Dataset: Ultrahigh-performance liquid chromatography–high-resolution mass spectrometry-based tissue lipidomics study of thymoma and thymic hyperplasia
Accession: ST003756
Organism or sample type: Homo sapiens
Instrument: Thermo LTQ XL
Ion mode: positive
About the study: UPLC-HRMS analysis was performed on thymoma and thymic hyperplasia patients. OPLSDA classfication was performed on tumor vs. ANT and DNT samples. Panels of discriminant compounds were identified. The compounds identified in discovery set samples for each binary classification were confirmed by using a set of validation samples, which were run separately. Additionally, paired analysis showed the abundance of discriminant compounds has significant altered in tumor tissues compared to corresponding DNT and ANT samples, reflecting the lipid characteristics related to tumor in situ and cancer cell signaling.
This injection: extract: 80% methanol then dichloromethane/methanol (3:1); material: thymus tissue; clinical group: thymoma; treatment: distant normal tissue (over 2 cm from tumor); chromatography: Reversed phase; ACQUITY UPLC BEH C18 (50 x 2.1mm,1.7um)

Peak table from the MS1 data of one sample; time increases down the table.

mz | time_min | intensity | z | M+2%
944.766 | 16.17 | 1.2e4 | 1 | -
915.680 | 16.17 | 8.7e3 | 1 | -
884.751 | 16.17 | 6.5e3 | 1 | -
1179.322 | 16.17 | 5.6e3 | 1 | -
972.798 | 16.17 | 5.1e3 | 1 | -
158.081 | 16.17 | 5.1e3 | - | -
1186.375 | 16.17 | 3.9e3 | - | -
268.076 | 16.17 | 3.6e3 | - | -
887.749 | 16.17 | 3.4e3 | - | -
783.644 | 16.17 | 3.1e3 | - | -
1129.268 | 16.17 | 3.0e3 | - | -
1170.337 | 16.17 | 2.9e3 | - | -
180.080 | 16.17 | 2.6e3 | - | -
829.704 | 16.19 | 3.8e4 | 1 | -
892.774 | 16.19 | 2.0e4 | 1 | -
196.801 | 16.19 | 7.8e3 | - | -
236.112 | 16.19 | 3.5e3 | - | -
166.086 | 16.19 | 3.4e3 | - | -
874.696 | 16.19 | 3.1e3 | - | -
848.719 | 16.19 | 3.0e3 | - | -
129.102 | 16.19 | 2.9e3 | - | -
170.066 | 16.19 | 2.8e3 | - | -
808.725 | 16.21 | 6.4e3 | - | -
198.688 | 16.21 | 5.3e3 | - | -
918.759 | 16.21 | 5.0e3 | - | -
882.735 | 16.21 | 4.0e3 | - | -
618.245 | 16.21 | 2.7e3 | - | -
167.154 | 16.21 | 2.5e3 | - | -
779.693 | 16.22 | 4.2e4 | - | -
858.752 | 16.22 | 2.2e4 | - | -
948.856 | 16.22 | 1.4e4 | 1 | 27
318.942 | 16.22 | 4.8e3 | - | -
847.819 | 16.22 | 4.0e3 | - | -
429.339 | 16.22 | 3.8e3 | - | -
102.130 | 16.22 | 3.1e3 | - | -
804.706 | 16.24 | 5.9e4 | 1 | -
830.721 | 16.24 | 2.6e4 | 1 | -
894.809 | 16.24 | 1.7e4 | 1 | -
922.839 | 16.24 | 1.4e4 | 1 | -
834.739 | 16.24 | 5.0e3 | - | -
